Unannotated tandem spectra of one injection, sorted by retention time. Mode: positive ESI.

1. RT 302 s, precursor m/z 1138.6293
1080.588 : 100
1081.592 : 60
1082.594 : 22
1136.619 : 8
1083.603 : 4

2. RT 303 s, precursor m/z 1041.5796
374.206 : 100
512.284 : 41
427.233 : 31
583.326 : 26
289.155 : 22
375.210 : 19
268.167 : 18
471.258 : 14
668.379 : 13
424.256 : 12
584.329 : 11
618.333 : 11
513.287 : 10
339.202 : 10

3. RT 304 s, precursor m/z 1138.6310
1080.591 : 100
1081.595 : 58
1136.620 : 29
388.221 : 25
440.249 : 25
1082.591 : 22
738.415 : 18
512.288 : 14
355.200 : 11
653.366 : 11
1138.629 : 10
427.235 : 10
739.423 : 8
668.387 : 7

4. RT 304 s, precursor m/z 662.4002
339.167 : 100
452.248 : 88
282.179 : 61
270.144 : 48
199.106 : 43
357.179 : 40
470.261 : 29
555.309 : 26
453.256 : 24
197.131 : 21
340.164 : 13
395.258 : 13
523.328 : 13
375.223 : 12

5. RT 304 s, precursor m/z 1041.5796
374.205 : 100
512.284 : 46
427.228 : 42
375.209 : 28
583.323 : 28
289.155 : 25
471.252 : 22
268.167 : 21
668.376 : 20
424.254 : 19
584.319 : 13
339.204 : 12
618.323 : 12
656.373 : 12

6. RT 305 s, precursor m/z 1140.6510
388.222 : 100
512.288 : 56
427.230 : 36
389.223 : 25
440.251 : 25
632.345 : 23
583.326 : 23
485.276 : 21
738.413 : 20
668.378 : 17
513.286 : 17
268.162 : 14
753.433 : 14
424.258 : 14

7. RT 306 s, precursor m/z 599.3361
175.088 : 100
358.174 : 52
427.233 : 43
268.166 : 34
245.129 : 31
583.325 : 30
120.085 : 25
339.202 : 25
303.169 : 23
260.139 : 22
512.284 : 22
342.178 : 21
183.116 : 18
176.091 : 16

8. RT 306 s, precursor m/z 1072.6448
453.305 : 100
751.472 : 68
666.419 : 59
567.349 : 48
368.253 : 45
752.475 : 31
620.343 : 27
667.420 : 24
454.310 : 23
808.492 : 21
921.576 : 17
510.327 : 17
407.231 : 16
568.351 : 15

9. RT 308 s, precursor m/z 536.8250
184.075 : 100
269.186 : 34
520.338 : 32
212.166 : 21
104.113 : 16
152.076 : 15
368.251 : 13
521.342 : 9
265.158 : 8
184.173 : 7
356.190 : 7
322.179 : 6
469.279 : 5
299.172 : 5

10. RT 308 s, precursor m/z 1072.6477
453.306 : 100
751.478 : 69
368.254 : 56
666.421 : 54
567.347 : 49
620.343 : 40
454.312 : 31
752.479 : 28
510.329 : 25
921.574 : 20
808.499 : 19
369.255 : 17
621.337 : 15
407.230 : 15

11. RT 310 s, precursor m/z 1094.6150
427.234 : 100
512.290 : 46
342.182 : 44
1094.620 : 44
428.237 : 37
583.325 : 33
669.378 : 21
340.217 : 21
668.377 : 20
159.099 : 19
339.202 : 16
399.237 : 15
343.182 : 14
424.253 : 13

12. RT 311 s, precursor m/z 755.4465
376.258 : 100
377.261 : 56
378.265 : 11
268.166 : 9
394.269 : 8
427.232 : 8
339.202 : 6
583.324 : 6
245.129 : 6
395.272 : 5
512.288 : 5

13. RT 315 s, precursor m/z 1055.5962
388.223 : 100
512.286 : 37
583.323 : 33
303.169 : 32
427.232 : 31
389.224 : 28
668.377 : 19
485.276 : 18
268.165 : 14
632.344 : 14
513.289 : 13
339.202 : 13
424.253 : 12
584.326 : 11

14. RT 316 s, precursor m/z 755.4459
268.166 : 100
427.233 : 87
583.323 : 62
245.129 : 60
339.202 : 55
512.287 : 48
583.801 : 36
342.182 : 33
183.114 : 33
584.316 : 32
424.255 : 23
668.374 : 23
755.448 : 22
428.237 : 22

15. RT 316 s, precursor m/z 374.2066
120.085 : 100
302.186 : 19
292.202 : 18
209.131 : 15
103.060 : 15
114.096 : 14
293.184 : 11
142.090 : 7
121.087 : 7
275.175 : 7
218.130 : 6
358.247 : 4

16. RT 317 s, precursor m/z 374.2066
120.085 : 100
302.186 : 35
209.128 : 31
292.203 : 27
293.190 : 20
114.097 : 17
275.176 : 11
121.087 : 10
218.132 : 10
210.132 : 6
358.247 : 5

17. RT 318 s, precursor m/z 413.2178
159.094 : 100
187.087 : 15
160.095 : 12
130.068 : 10
114.095 : 9
132.082 : 5
119.092 : 5
169.078 : 5
211.109 : 5

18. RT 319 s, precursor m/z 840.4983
668.380 : 100
583.325 : 94
268.167 : 93
512.287 : 87
427.235 : 87
424.255 : 61
339.201 : 60
245.127 : 47
342.184 : 44
584.326 : 43
669.384 : 34
753.432 : 31
840.501 : 31
428.234 : 29

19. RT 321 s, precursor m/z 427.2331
159.094 : 100
187.088 : 12
160.097 : 12
130.068 : 11
132.084 : 7
128.110 : 7

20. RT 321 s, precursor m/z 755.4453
268.165 : 100
427.232 : 74
245.129 : 64
339.201 : 59
583.324 : 55
512.285 : 50
183.114 : 43
342.181 : 30
424.255 : 28
428.235 : 27
668.377 : 26
755.443 : 23
584.325 : 22
217.134 : 22

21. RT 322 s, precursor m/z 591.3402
159.094 : 100
342.181 : 63
427.232 : 43
268.165 : 41
245.129 : 26
187.088 : 23
583.322 : 22
339.201 : 21
512.286 : 18
183.114 : 16
343.182 : 14
428.236 : 11
160.098 : 10
217.135 : 10

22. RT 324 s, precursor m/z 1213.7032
374.206 : 100
512.286 : 86
618.329 : 48
1041.580 : 43
885.489 : 42
427.234 : 39
668.376 : 38
583.323 : 36
1126.633 : 32
471.259 : 25
1042.584 : 25
513.289 : 24
375.210 : 24
956.527 : 23

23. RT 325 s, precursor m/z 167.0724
121.033 : 100
95.055 : 38
123.049 : 18
122.034 : 15
149.064 : 9
150.067 : 8
103.065 : 6
95.034 : 5
125.089 : 5
137.107 : 4
153.086 : 4

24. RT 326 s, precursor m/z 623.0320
540.005 : 100
623.032 : 100
477.988 : 37
558.016 : 31
475.993 : 21
393.970 : 19
455.987 : 18
415.972 : 13
413.977 : 12
541.010 : 11
331.953 : 10
351.960 : 8
395.965 : 5
289.943 : 5

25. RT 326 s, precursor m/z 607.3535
120.084 : 100
289.155 : 95
583.325 : 81
268.166 : 73
427.234 : 72
512.287 : 59
339.201 : 43
245.129 : 39
374.209 : 34
342.182 : 29
424.252 : 29
183.114 : 27
584.325 : 25
290.157 : 23

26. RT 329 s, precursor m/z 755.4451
427.233 : 100
268.165 : 99
245.129 : 88
512.287 : 48
339.202 : 48
583.323 : 46
183.111 : 37
269.170 : 26
424.257 : 25
342.178 : 24
513.292 : 22
246.131 : 18
318.302 : 18
511.324 : 17

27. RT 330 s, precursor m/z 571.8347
120.084 : 100
268.165 : 90
303.170 : 62
245.129 : 60
427.232 : 57
339.201 : 54
512.285 : 40
342.180 : 34
183.114 : 33
217.134 : 32
388.224 : 23
155.120 : 20
428.235 : 19
424.251 : 18

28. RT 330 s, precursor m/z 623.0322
540.005 : 100
623.032 : 99
477.988 : 38
558.015 : 34
475.992 : 22
393.969 : 19
455.985 : 18
413.976 : 14
415.973 : 12
331.952 : 11
541.010 : 11
351.961 : 9
289.942 : 7
353.954 : 6

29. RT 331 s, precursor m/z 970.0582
803.436 : 100
440.248 : 75
768.498 : 73
738.414 : 69
804.434 : 58
653.364 : 51
355.197 : 48
769.498 : 30
739.417 : 28
805.434 : 24
654.368 : 20
318.299 : 18
523.323 : 17
441.251 : 16

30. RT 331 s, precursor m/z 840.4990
318.300 : 100
512.284 : 63
583.321 : 58
268.164 : 52
427.235 : 51
339.200 : 47
668.382 : 43
319.302 : 33
424.252 : 31
513.288 : 25
840.498 : 25
300.290 : 24
204.086 : 23
282.275 : 17

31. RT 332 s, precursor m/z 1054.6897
469.299 : 100
767.465 : 60
682.413 : 53
384.248 : 48
583.345 : 45
470.305 : 30
824.489 : 30
768.471 : 27
937.577 : 24
526.324 : 19
683.414 : 19
584.348 : 16
285.180 : 15
825.491 : 14

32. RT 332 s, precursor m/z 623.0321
540.007 : 100
623.033 : 96
477.988 : 39
558.017 : 33
475.994 : 22
393.970 : 22
455.988 : 17
415.971 : 14
413.977 : 12
541.008 : 11
331.954 : 10
351.958 : 7
457.982 : 6
289.943 : 5

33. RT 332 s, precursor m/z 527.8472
285.180 : 100
200.166 : 94
228.161 : 87
384.246 : 36
356.193 : 29
299.172 : 29
118.126 : 26
469.299 : 21
271.138 : 19
242.149 : 17
370.209 : 14
367.228 : 13
201.170 : 12
441.279 : 12

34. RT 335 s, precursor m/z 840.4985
583.325 : 100
427.232 : 81
268.165 : 78
668.374 : 74
512.286 : 73
339.202 : 45
245.129 : 40
424.255 : 39
584.329 : 35
753.431 : 33
669.380 : 29
840.498 : 27
342.180 : 25
513.286 : 20

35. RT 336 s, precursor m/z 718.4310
300.191 : 100
355.196 : 70
440.249 : 61
270.144 : 34
197.130 : 31
653.361 : 24
169.135 : 19
301.194 : 17
441.252 : 13
199.109 : 13
356.199 : 12
697.423 : 11
484.310 : 9
399.259 : 8

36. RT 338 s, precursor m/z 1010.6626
737.456 : 100
553.333 : 94
368.253 : 92
652.401 : 83
439.290 : 75
453.306 : 63
738.462 : 34
893.550 : 34
554.334 : 34
794.477 : 34
369.258 : 31
653.405 : 31
496.313 : 28
567.350 : 28

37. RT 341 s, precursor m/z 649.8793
289.154 : 100
120.085 : 99
583.324 : 63
374.207 : 49
512.287 : 48
427.233 : 40
268.165 : 39
424.254 : 26
339.203 : 25
584.327 : 20
245.129 : 17
513.289 : 15
290.157 : 15
183.115 : 14

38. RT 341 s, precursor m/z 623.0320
623.032 : 100
540.005 : 89
477.987 : 36
558.016 : 29
475.992 : 19
393.969 : 16
455.986 : 14
413.976 : 11
415.972 : 11
541.009 : 10
331.952 : 8
351.961 : 7
457.982 : 6
289.943 : 5

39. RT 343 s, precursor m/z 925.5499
668.377 : 100
753.430 : 89
583.323 : 76
512.285 : 61
669.379 : 40
268.167 : 39
838.483 : 37
427.230 : 37
754.433 : 34
925.557 : 31
584.326 : 26
424.254 : 25
513.287 : 23
339.200 : 23

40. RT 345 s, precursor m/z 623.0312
623.032 : 100
540.005 : 91
477.989 : 34
558.016 : 31
475.992 : 19
393.969 : 17
455.986 : 16
413.977 : 13
415.971 : 12
331.953 : 11
541.009 : 11
351.960 : 8
457.984 : 7
289.942 : 5

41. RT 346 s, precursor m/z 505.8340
241.157 : 100
184.133 : 65
340.225 : 62
212.166 : 58
214.119 : 41
299.174 : 34
242.157 : 32
341.227 : 29
129.103 : 28
271.177 : 28
356.194 : 27
269.185 : 27
282.182 : 26
271.143 : 25

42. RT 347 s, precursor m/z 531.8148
531.815 : 100
522.810 : 24
523.312 : 15
523.812 : 5
459.261 : 5
513.805 : 5
374.208 : 5
514.305 : 4
331.682 : 4
345.189 : 3
282.147 : 3
354.192 : 3
355.202 : 2
332.180 : 2

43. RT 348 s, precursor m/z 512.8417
354.237 : 100
198.149 : 81
269.186 : 71
255.171 : 69
326.242 : 67
212.166 : 65
299.171 : 64
118.126 : 61
129.106 : 60
356.192 : 58
439.290 : 40
271.139 : 36
271.177 : 35
214.119 : 35

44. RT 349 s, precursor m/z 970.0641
768.501 : 100
440.249 : 58
769.501 : 47
355.199 : 32
653.361 : 31
738.418 : 29
739.419 : 14
654.363 : 13
770.500 : 13
374.239 : 12
441.251 : 12
270.144 : 10
282.181 : 9
523.321 : 9

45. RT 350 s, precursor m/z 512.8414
269.186 : 100
212.165 : 91
368.251 : 29
184.170 : 25
118.127 : 22
342.177 : 19
285.154 : 18
340.259 : 18
299.170 : 17
314.183 : 17
257.160 : 17
270.188 : 17
129.105 : 16
214.118 : 12

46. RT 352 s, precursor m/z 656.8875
303.169 : 100
120.084 : 69
583.321 : 52
388.222 : 43
512.286 : 39
268.165 : 32
427.233 : 32
354.237 : 21
424.256 : 20
584.326 : 20
304.173 : 18
339.201 : 18
245.129 : 16
513.288 : 15

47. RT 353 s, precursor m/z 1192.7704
751.471 : 100
453.305 : 55
666.419 : 49
752.475 : 40
964.585 : 37
567.349 : 30
368.252 : 22
865.515 : 18
965.586 : 18
667.422 : 17
454.309 : 17
808.493 : 12
1077.674 : 11
866.518 : 11

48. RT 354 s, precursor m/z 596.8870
269.185 : 100
368.252 : 73
212.165 : 56
299.171 : 37
340.258 : 37
453.304 : 35
229.191 : 19
512.284 : 18
214.120 : 17
271.177 : 16
369.259 : 16
270.189 : 16
413.211 : 14
184.171 : 13

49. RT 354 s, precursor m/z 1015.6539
1015.655 : 100
518.320 : 2
520.339 : 1
184.074 : 1
454.312 : 1
496.337 : 1
459.245 : 1
355.202 : 1
282.184 : 1
440.246 : 1
453.299 : 1

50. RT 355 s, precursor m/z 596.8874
269.185 : 100
368.252 : 88
212.164 : 65
453.305 : 43
340.257 : 41
299.170 : 32
229.191 : 21
214.120 : 19
512.282 : 19
369.257 : 17
270.188 : 16
413.215 : 15
184.172 : 14
271.177 : 14

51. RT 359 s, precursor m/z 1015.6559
1015.658 : 100
931.605 : 2
518.320 : 1
891.497 : 1
496.338 : 1
440.249 : 1
519.323 : 1
754.433 : 1
355.194 : 1
669.381 : 1
459.249 : 1
839.486 : 1
653.359 : 1
738.410 : 1

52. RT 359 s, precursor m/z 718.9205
342.180 : 100
159.094 : 97
427.234 : 56
668.377 : 34
583.325 : 25
343.182 : 24
187.087 : 20
428.237 : 15
669.380 : 14
512.287 : 14
160.097 : 11
584.326 : 10
424.255 : 9
399.239 : 8

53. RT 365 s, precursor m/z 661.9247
354.237 : 100
439.289 : 63
326.242 : 48
299.170 : 36
469.275 : 26
355.241 : 22
356.192 : 21
255.171 : 21
553.332 : 19
440.292 : 18
597.335 : 17
441.280 : 17
512.283 : 16
384.223 : 15

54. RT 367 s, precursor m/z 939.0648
754.484 : 100
755.474 : 100
724.400 : 35
756.477 : 34
738.416 : 28
440.250 : 28
426.235 : 26
837.486 : 24
653.360 : 23
639.348 : 22
769.485 : 18
355.198 : 18
282.182 : 15
725.406 : 14

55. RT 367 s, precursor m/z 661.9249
269.187 : 100
368.253 : 98
453.308 : 46
354.237 : 44
212.165 : 43
340.258 : 38
299.170 : 34
439.290 : 31
356.192 : 24
369.258 : 23
129.105 : 22
455.257 : 21
469.274 : 21
242.150 : 17

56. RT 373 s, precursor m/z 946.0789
768.498 : 100
769.500 : 45
724.399 : 36
426.234 : 34
639.346 : 28
754.484 : 25
341.180 : 16
738.416 : 14
725.402 : 14
755.485 : 14
770.504 : 13
837.485 : 13
440.250 : 13
653.362 : 11

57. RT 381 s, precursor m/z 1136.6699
738.415 : 100
440.249 : 87
653.361 : 72
739.418 : 40
355.197 : 38
851.500 : 31
654.364 : 25
441.253 : 22
568.308 : 16
852.503 : 15
1136.671 : 15
270.145 : 9
740.420 : 9
938.533 : 9

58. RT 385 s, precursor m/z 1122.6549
724.399 : 100
639.344 : 68
426.234 : 68
725.402 : 37
837.484 : 28
341.180 : 24
640.347 : 22
427.234 : 19
554.293 : 15
1122.654 : 14
838.485 : 14
738.416 : 12
440.249 : 10
726.404 : 9

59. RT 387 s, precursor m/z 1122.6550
724.399 : 100
639.346 : 64
355.197 : 43
426.233 : 42
725.403 : 37
440.249 : 29
837.486 : 27
640.349 : 20
554.290 : 14
838.484 : 12
738.414 : 12
270.146 : 12
1122.658 : 11
653.359 : 10

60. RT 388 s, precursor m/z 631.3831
270.145 : 100
355.196 : 83
282.181 : 72
199.109 : 68
197.130 : 28
440.249 : 20
395.264 : 19
370.208 : 17
299.171 : 17
356.200 : 15
271.148 : 14
169.136 : 14
285.156 : 14
242.150 : 14

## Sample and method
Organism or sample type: Trachymyrmex septentrionalis fungus garden with Trichoderma
MS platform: impact
This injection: treatment: Trichoderma sp. JKS1879; extract: dichloromethane-methanol 2:1; material: fungus garden
Dataset: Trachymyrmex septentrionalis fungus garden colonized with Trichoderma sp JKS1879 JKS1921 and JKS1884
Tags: Fungus garden, Trichoderma
